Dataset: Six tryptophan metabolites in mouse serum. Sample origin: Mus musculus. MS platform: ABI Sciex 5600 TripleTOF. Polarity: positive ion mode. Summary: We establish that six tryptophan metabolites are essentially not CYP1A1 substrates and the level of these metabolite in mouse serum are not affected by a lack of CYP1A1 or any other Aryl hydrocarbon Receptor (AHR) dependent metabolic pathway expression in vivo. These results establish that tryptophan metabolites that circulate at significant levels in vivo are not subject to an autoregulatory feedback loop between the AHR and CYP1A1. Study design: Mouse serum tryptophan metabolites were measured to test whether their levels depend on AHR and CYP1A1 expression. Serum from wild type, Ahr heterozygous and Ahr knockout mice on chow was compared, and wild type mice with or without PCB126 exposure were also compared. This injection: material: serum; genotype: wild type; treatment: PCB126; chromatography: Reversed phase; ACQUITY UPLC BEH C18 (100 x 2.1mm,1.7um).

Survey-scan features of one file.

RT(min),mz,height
16.67,284.297,4.7e2
16.67,669.404,4.7e2
16.67,438.275,4.5e2
16.67,271.116,4.5e2
16.67,527.368,4.0e2
16.67,244.192,3.9e2
16.71,283.264,1.6e3
16.71,490.325,1.5e3
16.71,304.176,8.9e2
16.75,649.419,8.4e2
16.75,140.068,4.8e2
16.79,641.410,5.6e2
16.83,393.243,8.7e2
16.83,385.297,4.4e2
16.87,382.245,1.5e3
16.87,521.361,9.7e2
16.87,380.266,7.1e2
16.87,562.382,6.9e2
16.87,235.159,3.3e2
16.87,370.356,3.1e2
16.91,423.260,1.6e3
16.91,450.208,1.4e3
16.91,206.106,1.3e3
16.91,451.212,1.1e3
16.91,352.237,8.7e2
16.91,498.362,8.5e2
16.91,677.410,6.9e2
16.91,404.203,6.6e2
16.91,608.394,6.2e2
16.91,325.162,5.6e2
16.91,402.220,4.9e2
16.91,272.155,4.8e2
16.91,441.325,3.5e2
16.95,614.485,1.5e3
16.95,410.278,1.4e3
16.95,659.478,1.3e3
16.95,601.441,1.2e3
16.95,744.517,1.0e3
16.95,482.334,9.1e2
16.95,585.409,7.5e2
16.95,510.336,7.5e2
16.95,394.302,6.8e2
16.95,249.182,6.6e2
16.95,289.202,6.4e2
16.95,294.192,6.1e2
16.95,157.084,6.0e2
16.95,137.964,5.2e2
16.95,707.463,5.0e2
16.95,397.267,4.5e2
16.95,473.272,4.3e2
16.95,267.269,3.9e2
16.95,158.961,3.8e2
16.99,341.164,1.8e3
16.99,772.614,7.7e2
16.99,702.500,7.1e2
16.99,249.185,6.1e2
16.99,571.462,6.1e2
16.99,640.439,4.0e2
17.03,267.162,1.1e3
17.03,552.366,1.0e3
17.03,531.388,1.0e3
17.03,527.436,8.4e2
17.03,311.257,7.2e2
17.03,313.143,4.8e2
17.03,542.323,4.7e2
17.03,567.338,3.3e2
17.07,348.288,1.3e3
17.07,329.158,1.2e3
17.07,327.233,8.1e2
17.07,383.183,3.7e2
17.11,377.326,2.0e3
17.11,351.239,1.4e3
17.11,536.407,1.2e3
17.11,350.328,8.8e2
17.11,554.359,7.2e2
17.11,333.300,5.3e2
17.11,493.862,5.0e2
17.11,467.284,4.0e2
17.15,570.458,1.7e3
17.15,327.178,9.4e2
17.15,465.379,6.0e2
17.15,525.327,5.9e2
17.15,464.128,5.7e2
17.15,595.405,5.1e2
17.15,125.963,4.9e2
17.15,195.102,4.2e2
17.15,403.230,4.0e2
17.15,239.150,2.9e2
17.19,469.082,1.9e3
17.23,483.409,1.6e3
17.23,429.090,8.3e2
17.23,637.306,6.9e2
17.23,745.524,4.4e2
17.27,297.657,2.2e3
17.27,521.370,1.5e3
17.27,421.353,1.5e3
17.27,319.164,1.5e3
17.27,640.315,1.3e3
17.27,447.101,1.3e3
17.27,395.357,1.2e3
17.27,622.409,1.0e3
17.27,488.364,9.2e2
17.27,378.331,8.8e2
17.27,455.311,7.3e2
17.27,524.307,6.4e2
17.27,561.328,5.9e2
17.27,529.377,5.8e2
17.27,576.340,5.6e2
17.27,703.505,5.3e2
17.27,441.294,5.1e2
17.27,614.449,4.1e2
17.27,373.275,3.7e2
17.27,195.123,3.0e2
17.31,533.329,1.7e3
17.31,649.416,1.3e3
17.31,582.393,1.1e3
17.31,772.517,1.1e3
17.31,469.327,1.1e3
17.31,377.263,9.9e2
17.31,676.458,9.5e2
17.31,543.395,9.1e2
17.31,503.319,8.7e2
17.31,565.351,7.7e2
17.31,138.976,7.2e2
17.31,324.202,7.0e2
17.31,503.283,7.0e2
17.31,728.588,6.7e2
17.31,223.988,6.6e2
17.31,284.296,6.6e2
17.31,123.098,6.3e2
17.31,299.185,6.3e2
17.31,136.112,5.8e2
17.31,550.431,5.5e2
17.31,140.068,5.4e2
17.31,128.961,5.3e2
17.31,581.354,5.3e2
17.31,633.382,5.2e2
17.34,771.512,1.2e3
17.34,379.233,5.0e2
17.38,385.346,5.6e2
17.42,627.293,1.2e3
17.46,396.262,1.5e3
17.46,441.208,1.3e3
17.46,371.205,1.3e3
17.46,440.285,1.3e3
17.46,310.228,1.2e3
17.46,316.183,1.1e3
17.46,587.417,1.1e3
17.46,611.364,8.5e2
17.46,197.078,8.4e2
17.46,421.235,7.1e2
17.46,173.078,6.7e2
17.46,390.255,6.5e2
17.46,271.117,5.7e2
17.50,359.316,2.0e3
17.50,399.250,2.0e3
17.50,591.371,2.0e3
17.50,567.375,2.0e3
17.50,556.370,1.7e3
17.50,442.337,1.7e3
17.50,251.185,1.7e3
17.50,347.278,1.6e3
17.50,338.219,1.6e3
17.50,597.420,1.6e3
17.50,568.376,1.6e3
17.50,412.291,1.6e3
17.50,674.509,1.5e3
17.50,436.254,1.4e3
17.50,702.500,1.4e3
17.50,217.106,1.3e3
17.50,581.388,1.3e3
17.50,497.282,1.3e3
17.50,330.127,1.3e3
17.50,349.187,1.2e3
17.50,684.561,1.1e3
17.50,677.406,1.1e3
17.50,357.189,1.1e3
17.50,339.344,1.1e3
17.50,540.347,1.0e3
17.50,556.407,1.0e3
17.50,407.264,1.0e3
17.50,279.095,9.8e2
17.50,162.076,8.8e2
17.50,451.291,8.7e2
17.50,387.200,8.6e2
17.50,150.127,8.5e2
17.50,360.318,8.3e2
17.50,514.358,8.3e2
17.50,344.227,8.1e2
17.50,513.351,7.9e2
17.50,274.274,7.8e2
17.50,302.167,6.3e2
17.54,616.466,1.8e3
17.54,335.127,1.8e3
17.54,83.997,1.6e3
17.54,361.274,1.6e3
17.54,645.302,1.6e3
17.54,468.324,1.5e3
17.54,640.428,1.2e3
17.54,605.388,1.2e3
17.54,463.328,1.1e3
17.54,266.173,1.0e3
17.54,424.291,1.0e3
17.54,645.462,1.0e3
17.54,559.421,9.3e2
17.54,324.240,9.1e2
17.54,328.349,8.9e2
17.54,456.316,8.8e2
17.54,657.431,8.2e2
17.54,653.450,7.7e2
17.54,115.075,7.7e2
17.54,163.148,7.2e2
17.54,231.159,6.0e2
17.54,267.268,5.2e2
17.58,546.355,2.1e3
17.58,564.400,1.6e3
17.58,314.151,1.4e3
17.58,361.166,1.2e3
17.58,167.143,9.4e2
17.58,639.431,9.2e2
17.58,545.333,8.8e2
17.58,580.417,7.9e2
17.58,499.329,7.9e2
17.58,315.143,7.7e2
17.58,379.231,6.7e2
17.58,435.300,6.3e2
17.58,519.267,5.9e2
17.58,683.420,5.3e2
17.58,527.364,5.0e2
17.62,597.304,2.2e3
17.62,598.388,1.6e3
17.62,437.274,1.3e3
17.62,655.461,1.2e3
17.62,728.484,1.1e3
17.62,236.164,1.1e3
17.62,665.266,1.1e3
17.62,341.306,1.1e3
17.62,700.489,1.0e3
17.62,347.244,9.5e2
17.62,501.382,8.0e2
17.62,360.208,6.1e2
17.62,284.292,5.7e2
17.66,644.289,1.9e3
17.66,619.287,1.6e3
17.66,405.286,1.0e3
17.66,485.352,6.7e2
17.66,427.311,6.3e2
17.66,633.384,5.0e2
17.70,309.131,1.6e3
17.70,304.177,5.5e2
17.70,480.282,4.7e2
17.70,365.137,4.4e2
17.74,552.405,1.1e3
17.74,687.483,6.4e2
17.74,305.160,4.3e2
17.78,403.282,2.2e3
17.82,534.336,3.3e2
17.86,576.333,1.8e3
17.86,521.341,5.8e2
17.86,457.345,4.4e2
17.90,429.319,5.7e2
17.90,330.131,5.7e2
17.94,339.116,7.4e2
17.94,572.402,5.7e2
17.94,448.295,3.8e2
17.94,158.154,2.7e2
17.98,359.167,2.2e3
17.98,327.218,1.6e3
17.98,496.422,4.0e2
17.98,140.068,3.8e2
17.98,283.176,3.7e2
17.98,438.303,3.4e2
17.98,630.437,2.7e2
18.02,235.168,1.3e3
18.02,221.154,1.1e3
18.02,598.312,1.1e3
18.02,640.537,9.8e2
18.02,388.251,7.5e2
18.02,619.407,6.9e2
18.02,393.247,6.3e2
18.02,479.323,6.3e2
18.02,398.227,6.0e2
18.02,561.329,5.7e2
18.02,559.424,5.7e2
18.02,223.988,5.4e2
18.02,345.191,4.9e2
18.02,304.174,4.7e2
18.02,137.964,4.3e2
18.02,614.448,4.0e2
18.02,133.929,4.0e2
18.02,257.248,3.2e2
18.02,140.995,3.1e2
18.06,299.147,1.5e3
18.06,659.253,1.2e3
18.06,687.474,8.8e2
18.06,421.237,8.6e2
18.06,341.361,7.9e2
18.06,679.462,7.8e2
18.06,583.370,7.8e2
18.06,366.249,7.8e2
18.06,641.412,7.0e2
18.06,785.528,6.5e2
18.06,280.176,5.8e2
18.06,659.481,5.6e2
18.06,584.369,5.6e2
18.06,716.479,5.6e2
18.06,69.993,5.4e2
18.06,141.958,5.3e2
18.06,186.980,5.1e2
18.06,302.166,5.0e2
18.06,214.113,4.7e2
18.06,211.094,4.7e2
18.06,354.166,4.7e2
18.06,373.182,4.5e2
18.06,125.964,4.4e2
18.06,385.298,4.3e2
18.06,84.960,3.5e2
18.10,498.363,6.9e2
18.10,261.132,5.5e2
18.10,287.149,5.1e2
18.10,308.207,4.8e2
18.10,299.184,4.7e2
18.10,274.171,4.7e2
18.10,295.679,4.6e2
18.10,272.154,4.3e2
18.14,705.482,1.5e3
18.14,319.217,7.3e2
18.14,128.960,4.4e2
18.14,115.964,4.1e2
18.14,337.107,4.0e2
18.14,116.071,3.7e2
18.14,365.139,3.4e2
18.22,633.148,6.5e2
18.26,243.884,5.5e2
18.26,634.151,5.3e2
18.26,421.278,4.2e2
18.26,477.305,3.6e2
18.30,628.194,2.0e3
18.30,629.198,1.4e3
18.30,429.322,7.9e2
18.30,424.258,4.4e2
18.30,78.999,3.8e2
18.37,171.138,1.9e3
18.37,304.221,1.8e3
18.37,353.161,1.7e3
18.37,341.206,1.5e3
18.37,544.337,9.7e2
18.41,459.225,2.2e3
18.41,498.329,2.1e3
18.41,125.131,2.0e3
18.41,342.164,2.0e3
18.41,368.267,2.0e3
18.41,185.154,1.9e3
18.41,266.173,1.8e3
18.41,199.168,1.8e3
18.41,621.415,1.7e3
18.41,629.437,1.6e3
18.41,165.126,1.6e3
18.41,495.318,1.5e3
18.41,207.174,1.4e3
18.41,382.244,1.4e3
18.41,568.342,1.4e3
18.41,399.250,1.2e3
18.41,714.473,1.2e3
18.41,181.158,1.1e3
18.41,189.163,1.1e3
18.41,157.083,1.1e3
18.41,324.203,1.1e3
18.41,139.148,1.0e3
18.41,167.143,1.0e3
18.41,405.152,1.0e3
18.41,518.318,1.0e3
18.41,370.355,9.8e2
18.41,476.302,9.6e2
18.41,60.044,9.3e2
18.41,153.164,8.1e2
18.41,716.517,7.8e2
18.41,421.231,7.5e2
18.41,653.448,7.5e2
18.41,321.200,6.5e2
18.41,707.452,5.8e2
18.45,337.224,2.1e3
18.45,539.379,2.0e3
18.45,322.275,1.8e3
18.45,601.435,1.6e3
18.45,335.126,1.4e3
18.45,257.246,1.4e3
18.45,226.183,1.3e3
18.45,595.402,1.2e3
18.45,392.229,1.1e3
18.45,350.259,1.1e3
18.45,175.147,1.0e3
18.45,367.208,1.0e3
18.45,517.299,1.0e3
18.45,684.460,9.8e2
18.45,637.454,9.7e2
18.45,480.282,8.2e2
18.45,529.378,8.0e2
18.45,427.250,7.7e2
18.45,503.284,5.6e2
